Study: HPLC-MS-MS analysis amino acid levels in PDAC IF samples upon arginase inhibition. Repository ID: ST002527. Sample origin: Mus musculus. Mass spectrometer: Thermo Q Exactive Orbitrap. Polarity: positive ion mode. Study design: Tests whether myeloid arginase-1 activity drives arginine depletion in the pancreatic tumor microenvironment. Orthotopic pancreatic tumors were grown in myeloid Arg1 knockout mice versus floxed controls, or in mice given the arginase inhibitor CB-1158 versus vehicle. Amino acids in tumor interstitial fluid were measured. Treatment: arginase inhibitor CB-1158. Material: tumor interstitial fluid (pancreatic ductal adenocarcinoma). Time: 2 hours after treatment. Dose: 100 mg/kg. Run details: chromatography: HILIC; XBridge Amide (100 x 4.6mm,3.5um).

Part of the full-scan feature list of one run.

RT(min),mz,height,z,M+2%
11.69,122.104,7.6e4,-,-
11.69,301.190,7.5e4,-,-
11.69,180.062,7.2e4,-,-
11.69,317.155,6.9e4,-,-
11.69,122.048,6.6e4,-,-
11.69,219.081,5.3e4,-,-
11.69,116.066,5.0e4,-,-
11.69,229.095,4.5e4,-,-
11.69,353.131,4.0e4,-,-
11.72,121.094,8.1e5,-,-
11.72,140.115,6.0e5,-,-
11.72,205.154,4.2e5,-,-
11.72,117.074,3.4e5,1,-
11.72,140.088,3.0e5,-,-
11.72,140.127,2.8e5,-,-
11.72,121.100,2.4e5,-,-
11.72,272.197,2.0e5,-,-
11.72,238.076,1.6e5,-,-
11.72,163.111,1.2e5,-,-
11.72,133.092,1.0e5,-,-
11.72,278.205,9.2e4,-,-
11.72,428.286,9.0e4,-,-
11.72,316.161,8.2e4,-,-
11.72,359.148,7.7e4,-,-
11.72,139.099,5.8e4,-,-
11.72,377.176,5.8e4,-,-
11.72,309.165,5.5e4,-,-
11.72,399.167,5.4e4,-,-
11.72,123.088,4.8e4,-,-
11.72,298.096,4.8e4,-,-
11.72,276.031,4.6e4,-,-
11.72,485.307,4.3e4,-,-
11.72,280.105,4.1e4,-,-
11.72,365.156,4.1e4,-,-
11.72,284.136,3.6e4,-,-
11.72,449.245,3.5e4,-,-
11.72,317.164,3.2e4,-,-
11.72,183.113,3.2e4,-,-
11.74,140.118,2.2e5,-,-
11.74,122.100,2.0e5,-,-
11.74,140.124,1.6e5,-,-
11.74,74.072,1.6e5,-,-
11.74,116.090,1.0e5,-,-
11.74,260.108,7.3e4,-,-
11.74,155.079,5.8e4,-,-
11.74,140.074,3.7e4,-,-
11.74,247.178,3.3e4,-,-
11.77,137.103,7.5e5,-,-
11.77,122.038,9.4e4,-,-
11.77,160.097,3.6e4,-,-
11.79,140.152,1.0e5,-,-
11.79,138.116,3.8e4,-,-
11.79,156.138,3.2e4,-,-
11.79,129.055,3.2e4,-,-
11.81,140.090,2.4e5,-,-
11.81,185.118,1.7e5,-,-
11.81,147.106,1.6e5,-,-
11.81,140.051,1.4e5,-,-
11.81,184.097,4.6e4,-,-
11.81,206.158,4.5e4,-,-
11.81,180.086,4.0e4,-,-
11.81,268.163,3.9e4,-,-
11.81,212.160,3.9e4,-,-
11.84,133.105,2.0e5,-,-
11.84,286.213,1.9e5,-,-
11.84,133.133,9.2e4,-,-
11.84,393.285,6.8e4,-,-
11.84,139.337,5.0e4,-,-
11.84,147.084,4.7e4,-,-
11.84,433.330,4.0e4,-,-
11.84,463.260,4.0e4,-,-
11.84,243.157,3.7e4,-,-
11.86,147.106,2.3e5,-,-
11.86,140.048,1.6e5,-,-
11.86,105.066,4.4e4,-,-
11.86,122.145,3.6e4,-,-
11.89,358.252,3.5e5,-,-
11.89,330.177,1.0e5,-,-
11.89,155.119,8.9e4,-,-
11.89,261.200,8.6e4,-,-
11.89,140.130,7.5e4,-,-
11.89,179.128,6.8e4,-,-
11.89,147.122,6.1e4,-,-
11.89,252.144,5.9e4,-,-
11.89,130.090,5.5e4,-,-
11.89,185.156,5.4e4,-,-
11.89,147.133,5.4e4,-,-
11.89,147.092,5.3e4,-,-
11.89,324.227,5.0e4,-,-
11.89,301.169,4.8e4,-,-
11.89,368.132,3.3e4,-,-
11.89,112.076,3.2e4,-,-
11.91,133.105,2.2e5,-,-
11.91,185.135,2.1e5,-,-
11.91,91.083,6.0e4,-,-
11.91,89.091,3.8e4,-,-
11.94,136.100,1.3e5,-,-
11.94,245.080,1.2e5,-,-
11.94,167.103,9.4e4,-,-
11.94,294.227,8.7e4,-,-
11.94,177.109,4.6e4,-,-
11.94,288.131,4.1e4,-,-
11.94,99.092,3.6e4,-,-
11.94,183.120,3.5e4,-,-
11.96,154.123,7.5e5,-,-
11.96,260.196,6.2e5,-,-
11.96,148.110,2.4e5,-,-
11.96,187.131,1.6e5,-,-
11.96,169.094,1.2e5,-,-
11.96,189.168,9.8e4,-,-
11.96,185.069,7.6e4,-,-
11.96,184.065,6.2e4,-,-
11.96,185.216,5.8e4,-,-
11.96,163.107,5.2e4,-,-
11.96,376.341,4.7e4,-,-
11.96,65.019,3.6e4,-,-
11.96,131.083,3.5e4,-,-
11.99,191.076,1.7e5,-,-
11.99,211.273,1.1e5,-,-
11.99,122.102,1.1e5,-,-
11.99,155.133,8.2e4,-,-
11.99,368.192,6.3e4,-,-
11.99,286.107,5.1e4,-,-
11.99,140.071,4.6e4,-,-
11.99,253.095,3.9e4,-,-
11.99,144.138,3.9e4,-,-
11.99,338.192,3.6e4,-,-
11.99,75.092,3.6e4,-,-
12.01,207.109,3.6e5,-,-
12.01,185.136,2.4e5,-,-
12.01,147.119,2.2e5,-,-
12.01,147.117,2.0e5,-,-
12.01,207.050,1.7e5,-,-
12.01,189.168,1.1e5,-,-
12.01,190.156,1.0e5,-,-
12.01,419.315,9.4e4,-,-
12.01,155.120,7.9e4,-,-
12.01,185.113,6.0e4,-,-
12.01,199.091,5.6e4,-,-
12.01,157.131,4.8e4,-,-
12.01,359.254,4.4e4,-,-
12.01,244.011,3.4e4,-,-
12.01,123.084,3.2e4,-,-
12.04,147.120,8.5e4,-,-
12.04,130.091,6.7e4,-,-
12.04,223.024,5.0e4,-,-
12.04,130.105,4.8e4,-,-
12.04,101.107,4.3e4,-,-
12.04,162.126,3.8e4,-,-
12.04,147.135,3.5e4,-,-
12.06,60.045,7.8e5,-,-
12.06,184.130,4.6e5,-,-
12.06,223.083,3.5e5,-,-
12.06,147.108,2.0e5,-,-
12.06,154.130,1.4e5,-,-
12.06,149.117,1.2e5,-,-
12.06,141.114,1.1e5,-,-
12.06,215.064,7.5e4,-,-
12.06,148.118,6.9e4,-,-
12.06,155.122,6.4e4,-,-
12.06,147.125,4.0e4,-,-
12.08,84.081,6.6e5,1,-
12.08,90.094,1.6e5,-,-
12.08,140.884,8.2e4,-,-
12.08,186.133,4.9e4,-,-
12.08,129.055,3.4e4,-,-
12.08,139.123,3.4e4,-,-
12.11,185.138,1.0e5,-,-
12.11,80.049,6.6e4,-,-
12.14,245.065,6.0e4,-,-
12.16,369.248,3.4e5,1,-
12.16,144.102,1.1e5,-,-
12.16,189.169,1.0e5,-,-
12.16,161.135,3.2e4,-,-
12.21,104.107,7.6e5,-,-
12.21,184.081,3.2e4,-,-
12.24,140.167,6.0e4,-,-
12.24,262.050,3.4e4,-,-
12.26,74.060,7.1e5,-,-
12.26,81.045,6.3e5,-,-
12.39,123.055,7.1e5,-,-
12.39,325.160,1.2e5,1,-
12.39,209.128,4.4e4,-,-
12.44,139.123,3.7e4,-,-
12.51,81.045,7.1e5,-,-
12.51,146.160,3.5e4,-,-
12.51,273.978,3.4e4,-,-
12.51,258.004,3.4e4,-,-
12.61,193.154,3.9e4,-,-
12.74,81.045,7.7e5,-,-
12.74,142.948,5.8e4,-,-
12.94,251.199,4.0e4,-,-
12.94,140.143,3.1e4,-,-
12.97,123.055,6.1e5,-,-
13.02,298.187,1.3e5,1,-
13.04,159.149,6.3e4,-,-
13.25,123.055,6.1e5,-,-
13.30,146.159,4.0e4,-,-
13.37,206.152,1.7e5,2,-
13.48,117.113,1.7e5,-,-
13.48,155.087,6.9e4,-,-
13.50,153.090,2.0e5,-,-
13.61,123.055,5.5e5,-,-
13.71,146.159,5.1e4,-,-
13.84,146.159,7.6e4,-,-
13.84,210.196,5.0e4,-,-
13.89,146.159,8.1e4,-,-
13.99,123.055,5.2e5,-,-
14.04,131.118,5.7e5,-,-
14.04,346.331,3.0e5,1,-
14.04,286.248,2.5e5,-,-
14.04,318.300,6.4e4,-,-
14.04,372.346,4.7e4,-,-
14.04,444.331,4.2e4,1,-
14.07,488.357,3.2e4,-,-
14.14,74.060,8.0e5,-,-
14.14,123.055,5.6e5,-,-
14.35,473.263,7.9e4,-,-
14.35,434.312,4.1e4,-,-
14.38,204.123,6.0e5,-,-
14.38,105.110,5.4e5,-,-
14.38,138.055,1.3e5,-,-
14.38,176.139,1.2e5,-,-
14.38,167.048,5.1e4,-,-
14.45,146.159,8.4e4,-,-
14.45,147.171,3.5e4,-,-
14.61,146.170,6.8e4,-,-
14.73,123.055,5.7e5,-,-
14.73,400.305,5.4e4,-,-
14.83,123.055,5.4e5,-,-
